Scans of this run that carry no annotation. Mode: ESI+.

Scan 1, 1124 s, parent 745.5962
"m/z (Th)","norm. int."
"728.5266","100"
"574.3807","72"
"573.4622","35"
"489.3561","32"
"727.6479","23"
"710.4972","18"
"598.3903","13"
"450.3994","13"
"197.1779","12"
"449.2154","12"
"423.1182","10"
"604.4240","10"
"727.1218","10"
"448.3438","9"
"572.3737","9"
"490.3410","9"
"557.0637","8"
"488.3892","8"
"600.6837","6"
"447.3923","6"
"625.5785","5"
"473.2491","5"
"590.4497","5"
"475.4781","4"
"463.3370","4"
"432.5255","4"

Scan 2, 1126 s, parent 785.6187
"m/z (Th)","norm. int."
"767.4625","100"
"438.2997","29"
"464.3174","27"
"439.2765","26"
"465.3219","19"
"463.3098","19"
"623.3965","18"
"437.2431","11"
"462.2859","11"
"529.5200","11"
"597.4489","11"
"598.5035","10"
"599.5287","10"
"749.6656","10"
"622.4188","9"
"489.2934","9"
"596.4050","8"
"490.4021","8"
"488.3307","8"
"312.3600","8"
"487.2738","7"
"513.2879","7"
"184.0582","7"
"768.6208","6"
"511.4183","6"
"461.2824","6"
"486.4070","6"
"491.3901","6"

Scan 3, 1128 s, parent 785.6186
"m/z (Th)","norm. int."
"767.4926","100"
"438.3304","37"
"439.3187","33"
"464.2731","23"
"623.5230","22"
"463.3288","22"
"465.4217","20"
"597.4631","17"
"437.2948","14"
"462.3302","13"
"599.4655","13"
"622.3720","12"
"749.5871","12"
"596.4397","12"
"487.3589","11"
"529.3380","10"
"513.3129","9"
"489.4451","9"
"488.4223","9"
"294.2508","8"
"598.4485","8"
"184.1383","7"
"486.3300","6"
"768.5111","6"
"491.4516","6"
"311.2456","6"
"312.2076","6"
"461.4287","6"

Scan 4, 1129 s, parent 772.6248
"m/z (Th)","norm. int."
"197.0595","100"
"727.4625","65"
"515.5015","25"
"709.5991","15"
"755.5828","15"
"754.5557","14"
"599.4896","13"
"489.4025","13"
"600.5250","13"
"617.4631","11"
"237.1750","11"
"601.5288","9"
"231.1987","9"
"645.5551","7"
"243.2072","6"
"516.4476","6"
"313.3257","6"
"381.3661","6"
"271.2660","6"
"287.3561","5"
"405.4316","4"
"490.3874","4"
"737.4997","4"
"531.2610","4"
"245.1319","4"
"477.4367","4"
"251.0611","4"

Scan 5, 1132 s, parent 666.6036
"m/z (Th)","norm. int."
"648.6271","100"
"367.2780","55"
"631.5657","44"
"649.6682","40"
"369.1670","29"
"393.4038","14"
"610.2635","8"

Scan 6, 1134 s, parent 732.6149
"m/z (Th)","norm. int."
"715.4623","100"
"571.4004","37"
"463.2720","26"
"435.2900","23"
"437.2824","14"
"599.4368","14"
"461.2704","10"
"697.4586","9"

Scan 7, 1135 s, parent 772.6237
"m/z (Th)","norm. int."
"197.0454","100"
"727.4550","86"
"600.4355","52"
"515.3152","44"
"754.5670","33"
"601.5421","25"
"599.4733","23"
"755.6877","22"
"709.6476","18"
"489.4430","17"
"237.1744","15"
"450.3810","11"
"737.4855","10"
"262.9964","10"
"271.2880","9"
"231.1634","8"
"473.3434","8"
"299.2944","8"
"255.3094","7"
"535.2729","7"
"577.5004","7"
"259.2779","7"
"313.3500","7"
"591.4904","6"
"221.2079","6"
"516.4338","6"
"331.3720","5"
"327.2116","5"

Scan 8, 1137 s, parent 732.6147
"m/z (Th)","norm. int."
"715.4725","100"
"571.3821","39"
"463.3016","26"
"435.3047","20"
"437.2858","16"
"599.4068","14"
"697.4811","11"
"461.3050","10"
"465.3290","4"
"545.3943","4"

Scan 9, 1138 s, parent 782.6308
"m/z (Th)","norm. int."
"437.2808","100"
"765.4813","68"
"311.1673","24"
"621.4072","22"
"463.3014","19"
"511.2741","18"
"293.1898","14"
"461.2769","13"
"595.3733","11"
"597.4288","10"
"747.5139","9"
"489.3204","8"
"485.3076","8"
"487.3071","8"
"201.1226","7"
"599.4221","6"
"517.2937","5"

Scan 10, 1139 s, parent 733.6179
"m/z (Th)","norm. int."
"716.4026","100"
"715.4061","37"
"572.4312","31"
"571.4507","26"
"463.3170","21"
"464.3189","19"
"435.3096","18"
"437.3303","14"
"600.4589","12"
"436.2682","12"
"698.4710","10"
"461.3375","10"
"438.2980","8"
"599.4594","8"
"462.3132","7"
"261.1617","5"
"697.4911","5"

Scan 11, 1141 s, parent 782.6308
"m/z (Th)","norm. int."
"437.2773","100"
"765.4957","62"
"311.1819","22"
"621.3712","20"
"511.2658","17"
"463.3193","14"
"293.1987","13"
"461.2869","9"
"747.5106","9"
"487.3024","7"
"599.4551","7"
"597.4127","6"
"595.3992","6"
"489.2915","6"
"485.2595","6"

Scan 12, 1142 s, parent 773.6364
"m/z (Th)","norm. int."
"197.1317","100"
"516.5228","57"
"728.6042","52"
"515.4634","44"
"601.4380","40"
"490.2400","38"
"517.3730","36"
"632.5366","27"
"461.4461","27"
"755.5424","22"
"489.3735","21"
"600.4937","19"
"237.1663","19"
"491.2657","18"
"709.5584","18"
"696.7040","15"
"578.4191","13"
"195.1050","12"
"602.6778","12"
"756.6203","11"
"727.5425","10"
"737.7602","10"
"198.2441","9"
"499.4020","9"
"671.6595","9"
"695.8358","8"
"326.1998","8"
"205.2610","7"

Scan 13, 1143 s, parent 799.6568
"m/z (Th)","norm. int."
"543.3961","100"
"781.6480","80"
"542.2498","49"
"516.4192","44"
"517.3728","41"
"645.4583","35"
"576.4620","32"
"541.3517","28"
"184.1820","24"
"780.5779","22"
"471.3006","20"
"601.7155","19"
"519.4220","19"
"515.3784","17"
"313.3667","13"
"601.1902","13"
"489.4496","12"
"574.4843","12"
"599.6771","12"
"605.3512","12"
"545.4665","12"
"223.1845","12"
"598.4542","11"
"319.1091","11"
"514.4155","11"
"600.5483","10"
"781.0792","10"
"469.5542","9"

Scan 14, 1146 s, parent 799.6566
"m/z (Th)","norm. int."
"543.4014","100"
"517.3690","71"
"542.4097","70"
"516.2971","46"
"781.6653","44"
"645.4863","33"
"461.4597","33"
"519.2595","27"
"463.2863","27"
"782.5855","24"
"515.4069","24"
"496.5476","21"
"780.2291","20"
"560.4544","20"
"739.3265","20"
"518.3411","19"
"740.4651","18"
"499.4643","17"
"780.8815","16"
"614.5652","16"
"545.4819","15"
"489.4676","14"
"599.5891","14"
"471.3692","14"
"757.5226","13"
"525.3832","13"
"600.4910","13"
"626.4930","13"

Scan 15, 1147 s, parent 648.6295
"m/z (Th)","norm. int."
"630.5635","100"
"366.1462","18"
"631.5537","15"
"556.6061","14"
"264.2364","14"
"574.5309","13"
"408.5030","12"
"441.2452","10"
"300.3600","10"
"475.2251","7"
"263.1347","7"
"490.4143","6"
"208.1317","5"
"199.1314","5"
"486.1418","5"
"592.4159","5"
"600.2205","5"
"438.2335","5"
"346.3130","5"
"182.2235","5"
"319.0474","4"
"352.2271","4"

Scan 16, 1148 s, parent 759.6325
"m/z (Th)","norm. int."
"741.5106","100"
"597.4187","44"
"742.5285","41"
"463.2960","38"
"461.3110","20"
"598.4198","16"
"723.4540","11"
"464.3106","9"
"724.4066","6"
"571.3826","5"
"462.3265","5"
"261.1411","4"

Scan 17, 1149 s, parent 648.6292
"m/z (Th)","norm. int."
"630.2377","100"
"630.7894","40"
"442.4892","35"
"386.2619","18"
"556.3606","16"
"362.3620","13"
"574.7672","10"
"591.4941","9"
"199.0590","9"
"496.5797","9"
"210.0504","9"
"338.3146","8"
"365.2374","8"
"490.7734","7"
"592.6865","7"
"488.6876","7"
"460.4546","5"
"328.3636","4"

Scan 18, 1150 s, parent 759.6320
"m/z (Th)","norm. int."
"741.4742","100"
"742.4695","53"
"597.3980","44"
"463.3005","40"
"461.2847","21"
"598.3979","18"
"723.4988","12"
"464.3140","11"
"571.3701","7"
"724.5197","6"
"462.3115","5"
"261.1603","5"
"437.3101","4"

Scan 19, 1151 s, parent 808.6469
"m/z (Th)","norm. int."
"463.2804","100"
"791.5070","51"
"647.3592","16"
"311.1833","15"
"487.3168","12"
"293.2021","12"
"511.2876","11"
"534.3174","7"
"489.2732","7"
"337.2624","7"
"773.5523","7"
"567.3672","7"
"621.3901","6"
"541.3114","5"

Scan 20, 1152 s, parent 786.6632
"m/z (Th)","norm. int."
"768.4985","100"
"598.3948","25"
"769.6024","24"
"488.2692","14"
"490.3198","14"
"597.5157","13"
"464.3764","12"
"529.3458","11"
"750.5040","10"
"489.4175","9"
"596.4255","9"
"624.4259","8"
"599.4313","7"
"570.4642","7"
"463.3047","7"
"184.1764","6"
"487.2755","6"
"491.2905","6"
"492.2434","5"
"439.3841","5"
"438.3753","5"

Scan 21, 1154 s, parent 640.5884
"m/z (Th)","norm. int."
"341.3557","100"
"605.4277","77"
"623.2681","76"
"339.3167","23"
"283.1878","16"
"622.2536","15"
"367.2557","15"
"479.2147","11"
"343.2692","6"
"369.1502","5"
"313.2789","5"
"451.4173","5"
"340.2870","5"

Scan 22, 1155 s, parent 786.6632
"m/z (Th)","norm. int."
"768.5142","100"
"598.4319","31"
"769.5655","14"
"464.3280","13"
"488.2448","12"
"597.4247","12"
"463.3503","11"
"624.4787","10"
"490.4409","10"
"750.4794","9"
"489.3259","8"
"570.3884","8"
"596.3869","7"
"492.3284","7"
"487.2949","6"
"599.4357","5"
"491.3889","5"
"529.2908","5"

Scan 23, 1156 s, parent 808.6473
"m/z (Th)","norm. int."
"463.3026","100"
"791.4750","51"
"647.4215","17"
"311.1995","15"
"511.3044","13"
"487.3108","13"
"293.1810","8"
"773.5202","8"
"489.2622","7"
"534.3702","7"
"621.4207","7"
"567.3652","6"
"337.2378","6"
"543.2622","6"
"541.5017","6"
"569.4859","5"
"533.3586","4"

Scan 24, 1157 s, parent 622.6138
"m/z (Th)","norm. int."
"604.4765","100"
"351.8542","22"
"351.0733","20"
"339.3731","12"
"209.1895","10"
"338.4034","10"
"512.4565","8"
"530.7263","8"
"353.1880","8"
"574.5005","8"
"340.0521","8"
"284.2746","7"
"365.1395","7"
"342.4036","7"
"335.4136","6"
"212.1381","5"
"569.4171","5"
"489.2200","5"
"478.6747","5"
"311.8640","5"
"506.5855","4"
"337.2282","4"

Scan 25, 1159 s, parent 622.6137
"m/z (Th)","norm. int."
"604.5097","100"
"339.2708","19"
"530.6848","12"
"351.2330","12"
"548.5552","10"
"340.0096","6"
"352.2596","6"
"259.0408","6"
"311.3685","5"
"265.1994","5"
"278.2797","5"

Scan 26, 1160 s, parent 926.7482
"m/z (Th)","norm. int."
"908.6456","100"
"875.7756","52"
"909.6793","46"
"891.5242","33"
"873.7933","25"
"670.5829","23"
"599.5731","15"
"629.5197","14"
"880.7640","13"
"890.8303","11"
"627.4172","10"
"758.6232","10"
"838.7844","9"
"644.5406","8"
"349.4038","7"
"601.4957","7"
"613.3827","7"
"595.4769","7"
"892.3108","7"
"893.0286","7"
"646.5171","6"
"597.4173","5"
"669.6329","5"
"575.4510","5"
"894.6211","4"
"866.6860","4"
"863.5547","4"
"883.1351","4"

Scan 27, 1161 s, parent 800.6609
"m/z (Th)","norm. int."
"543.3813","100"
"782.4849","86"
"544.3594","86"
"518.3355","76"
"600.5542","57"
"599.5832","55"
"781.4966","54"
"783.6754","54"
"517.2745","46"
"516.3035","41"
"707.8629","39"
"601.4476","38"
"313.1237","36"
"626.5844","36"
"489.4801","31"
"526.3968","30"
"602.2159","27"
"479.2714","27"
"571.1854","26"
"184.0424","24"
"519.5710","23"
"772.9857","22"
"462.2793","18"
"572.5904","15"
"688.0671","15"
"715.5077","15"
"471.3632","15"
"355.4138","15"

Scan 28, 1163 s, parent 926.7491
"m/z (Th)","norm. int."
"908.8049","100"
"875.5635","82"
"891.7263","50"
"838.5977","37"
"670.4613","37"
"909.7244","31"
"873.7216","31"
"892.6270","27"
"863.5522","26"
"908.1578","24"
"599.5403","21"
"669.3339","19"
"644.5066","17"
"645.4788","15"
"597.4401","14"
"646.3422","13"
"629.3036","12"
"307.3346","11"
"796.4724","11"
"758.6656","11"
"808.6301","10"
"606.3289","10"
"349.3528","10"
"351.3368","10"
"601.4634","9"
"890.7900","9"
"599.0060","9"
"630.3998","8"

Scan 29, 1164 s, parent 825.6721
"m/z (Th)","norm. int."
"551.4028","100"
"807.5670","42"
"808.6246","32"
"569.3602","25"
"597.6320","25"
"545.5279","20"
"543.4608","18"
"552.4943","18"
"766.5327","18"
"599.5390","12"
"765.5821","11"
"806.5389","9"
"523.5167","9"
"571.6160","8"
"568.5127","7"
"544.6584","7"
"550.5775","7"
"542.5504","6"
"471.5017","6"
"541.4050","5"
"525.6708","5"
"549.3186","5"
"763.5711","5"
"489.5857","5"
"467.3203","5"
"477.4642","5"
"713.4966","5"
"401.3691","4"

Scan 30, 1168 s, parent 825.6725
"m/z (Th)","norm. int."
"551.5000","100"
"807.5890","84"
"569.4318","56"
"543.4509","50"
"808.3948","46"
"597.5443","43"
"571.5614","33"
"552.4210","33"
"599.5530","27"
"545.4435","27"
"542.3393","26"
"765.6352","23"
"806.6100","18"
"766.6125","14"
"568.4531","13"
"589.4966","13"
"469.3148","12"
"515.3147","11"
"598.5070","11"
"467.5193","10"
"561.5046","9"
"544.6298","8"
"471.4534","8"
"541.3965","8"
"527.3540","8"
"579.6594","8"
"577.3218","8"
"487.5883","7"

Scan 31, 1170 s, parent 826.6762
"m/z (Th)","norm. int."
"809.4677","100"
"597.5046","60"
"552.4512","59"
"551.5507","49"
"571.5604","47"
"569.4366","45"
"807.6761","37"
"808.5062","36"
"572.4974","33"
"599.4019","32"
"544.4248","32"
"598.5083","32"
"543.3839","31"
"570.4470","30"
"709.7441","19"
"545.6935","16"
"553.4436","14"
"263.3224","14"
"546.4913","14"
"541.4043","13"
"337.1576","12"
"339.3759","12"
"687.4751","11"
"496.6850","11"
"226.1690","11"
"485.4525","11"
"623.3575","10"
"741.7298","10"

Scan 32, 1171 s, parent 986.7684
"m/z (Th)","norm. int."
"968.9819","100"
"940.6801","88"
"968.4513","75"
"704.5243","62"
"935.6950","60"
"926.6102","46"
"934.9669","46"
"941.6581","43"
"653.5123","41"
"706.6143","34"
"601.3139","32"
"575.4454","32"
"654.4988","30"
"800.6418","28"
"917.9720","28"
"387.3264","26"
"573.6185","24"
"732.4767","24"
"951.1647","23"
"577.3676","22"
"713.2844","21"
"900.8131","21"
"892.7328","21"
"928.4365","18"
"730.4532","18"
"705.6374","18"
"729.8696","18"
"647.4086","17"

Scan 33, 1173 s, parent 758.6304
"m/z (Th)","norm. int."
"741.4771","100"
"437.2638","37"
"571.4166","28"
"463.3152","24"
"597.4041","21"
"573.3998","20"
"487.2816","16"
"461.3059","14"
"489.3293","13"
"723.5045","13"
"491.3420","11"
"517.3188","11"
"601.4154","10"
"287.2940","8"
"543.3640","8"
"439.2671","7"
"465.3352","7"
"269.2649","5"
"599.4371","5"
"519.3790","4"
"459.2837","4"

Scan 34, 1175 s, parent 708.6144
"m/z (Th)","norm. int."
"411.2793","100"
"547.3664","93"
"463.3026","77"
"435.2823","40"
"437.2928","36"
"575.4136","36"
"691.3886","16"
"491.3443","12"
"465.2977","10"
"519.3857","9"
"263.1765","8"
"409.2800","5"
"663.3412","4"

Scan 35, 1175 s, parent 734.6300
"m/z (Th)","norm. int."
"573.4080","100"
"463.2689","69"
"717.4478","50"
"437.3053","44"
"699.5324","9"
"601.4493","6"
"465.3169","5"
"435.3839","5"

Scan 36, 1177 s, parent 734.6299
"m/z (Th)","norm. int."
"573.4241","100"
"463.3017","74"
"717.4462","52"
"437.2730","41"
"699.4705","9"
"601.4540","5"
"465.3284","5"
"435.2865","5"

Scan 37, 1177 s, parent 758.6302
"m/z (Th)","norm. int."
"741.4514","100"
"437.2832","40"
"571.4064","32"
"573.4401","23"
"597.3903","21"
"463.3176","18"
"491.3418","15"
"487.2875","14"
"723.4886","14"
"461.3094","14"
"601.4321","13"
"517.2783","13"
"489.3652","12"
"287.1455","10"
"439.2906","9"
"543.3713","7"
"519.4014","6"
"269.1547","6"
"485.3189","6"
"545.3262","5"
"465.2774","5"
"599.3993","5"
"515.3465","4"

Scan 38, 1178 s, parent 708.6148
"m/z (Th)","norm. int."
"411.2769","100"
"547.4104","90"
"463.3109","73"
"435.2802","39"
"575.4058","38"
"437.2740","31"
"691.4137","16"
"465.2980","11"
"491.3190","9"
"263.1413","9"
"519.3478","8"

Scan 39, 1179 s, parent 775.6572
"m/z (Th)","norm. int."
"631.5646","100"
"533.4156","75"
"519.3420","34"
"758.0331","29"
"758.6888","27"
"447.4205","25"
"351.2458","16"
"537.7226","13"
"511.4237","10"
"757.0430","10"
"645.4127","9"
"491.3603","9"
"464.5517","8"
"518.4564","8"
"621.3714","8"
"476.3183","7"
"463.1332","6"
"740.6889","5"
"577.3116","5"
"494.4075","5"
"523.2259","5"
"549.1313","5"
"597.6859","5"
"557.5891","4"
"477.3216","4"
"600.6805","4"
"547.4969","4"
"648.5924","4"

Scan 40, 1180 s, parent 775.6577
"m/z (Th)","norm. int."
"519.3994","100"
"533.2828","99"
"351.3123","60"
"631.4622","54"
"758.3123","51"
"447.3154","46"
"512.8972","30"
"595.2735","20"
"463.3812","19"
"707.5414","19"
"313.3198","17"
"645.5436","17"
"183.1415","12"
"418.2252","11"
"425.2296","10"
"214.9571","10"
"651.4987","9"
"511.4933","9"
"182.1439","8"
"719.4045","8"
"521.4992","8"
"503.2276","8"
"495.3165","8"
"600.1342","7"
"291.1818","6"
"565.4545","5"
"740.9091","5"
"342.0909","4"

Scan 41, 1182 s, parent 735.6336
"m/z (Th)","norm. int."
"573.3611","100"
"463.2962","78"
"574.4149","56"
"717.5229","52"
"437.3509","48"
"718.5013","32"
"464.3122","30"
"438.2869","17"
"699.4482","9"
"700.4908","7"
"465.3414","7"
"601.4479","6"
"435.2498","5"

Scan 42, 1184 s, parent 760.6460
"m/z (Th)","norm. int."
"743.4819","100"
"599.4410","51"
"463.2889","47"
"725.4539","6"
"465.3230","5"
"461.3013","4"

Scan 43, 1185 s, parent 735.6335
"m/z (Th)","norm. int."
"574.4088","100"
"573.4075","96"
"463.3182","83"
"718.4688","62"
"464.3326","54"
"437.3237","53"
"717.5136","43"
"438.2766","32"
"700.4833","12"
"699.5555","8"
"465.3364","7"
"602.5076","7"
"435.2887","7"
"466.3260","6"
"461.2654","6"
"601.4357","5"
"436.3456","4"

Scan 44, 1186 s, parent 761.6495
"m/z (Th)","norm. int."
"743.5005","100"
"599.4612","51"
"463.2963","50"
"744.5772","34"
"600.4493","15"
"464.3303","10"
"725.5411","8"
"465.3665","6"
"461.3052","4"

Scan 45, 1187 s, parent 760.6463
"m/z (Th)","norm. int."
"743.4777","100"
"599.4465","50"
"463.3048","44"
"725.5130","7"
"465.3283","5"

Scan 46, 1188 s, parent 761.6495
"m/z (Th)","norm. int."
"743.5203","100"
"599.4035","55"
"744.4813","54"
"463.3194","51"
"600.4227","21"
"464.2924","14"
"725.5357","7"
"465.3338","7"
"461.3040","5"

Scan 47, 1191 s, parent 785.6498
"m/z (Th)","norm. int."
"439.3038","100"
"767.5150","40"
"311.2031","21"
"623.4227","16"
"511.2937","15"
"293.2040","12"
"463.3123","12"
"440.4039","9"
"768.5535","5"

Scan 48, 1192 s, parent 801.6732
"m/z (Th)","norm. int."
"471.5081","100"
"489.4728","78"
"545.3494","75"
"575.5806","71"
"783.5980","41"
"573.3230","34"
"517.5006","23"
"699.3534","18"
"521.4861","17"
"227.0911","16"
"491.7301","14"
"473.5526","13"
"299.2734","13"
"571.4556","13"
"547.2664","12"
"481.7717","12"
"261.0034","12"
"313.2016","12"
"501.1423","10"
"544.4542","9"
"385.2312","9"
"509.3118","9"
"212.8712","9"
"483.3297","9"
"335.2287","8"
"551.7673","7"
"519.4030","7"
"199.0000","5"

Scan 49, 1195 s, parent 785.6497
"m/z (Th)","norm. int."
"439.2910","100"
"767.5242","28"
"311.1871","20"
"623.4429","16"
"511.2730","14"
"293.1919","14"
"440.2717","10"
"768.5278","6"
"463.3294","5"

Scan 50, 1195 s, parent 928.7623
"m/z (Th)","norm. int."
"877.5930","100"
"893.4291","41"
"910.7292","35"
"875.7924","24"
"911.6274","16"
"613.5125","13"
"909.6729","10"
"599.4856","6"
"601.5098","6"
"865.6125","5"
"810.5980","5"

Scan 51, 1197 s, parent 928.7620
"m/z (Th)","norm. int."
"877.6178","100"
"893.7382","54"
"910.7504","32"
"875.7059","19"
"671.4699","8"
"911.8165","8"
"648.4980","7"
"599.4932","7"
"865.7842","6"
"810.6440","6"
"613.4449","5"
"615.6113","4"
"531.7944","4"
"337.3206","4"

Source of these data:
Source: Mus musculus
Acquired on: LTQ-FT Thermo Scientific
Genotype: wild type
Material: hepatocyte lipid droplets
Method: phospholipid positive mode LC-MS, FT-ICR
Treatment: fasted, normal chow diet
Dataset: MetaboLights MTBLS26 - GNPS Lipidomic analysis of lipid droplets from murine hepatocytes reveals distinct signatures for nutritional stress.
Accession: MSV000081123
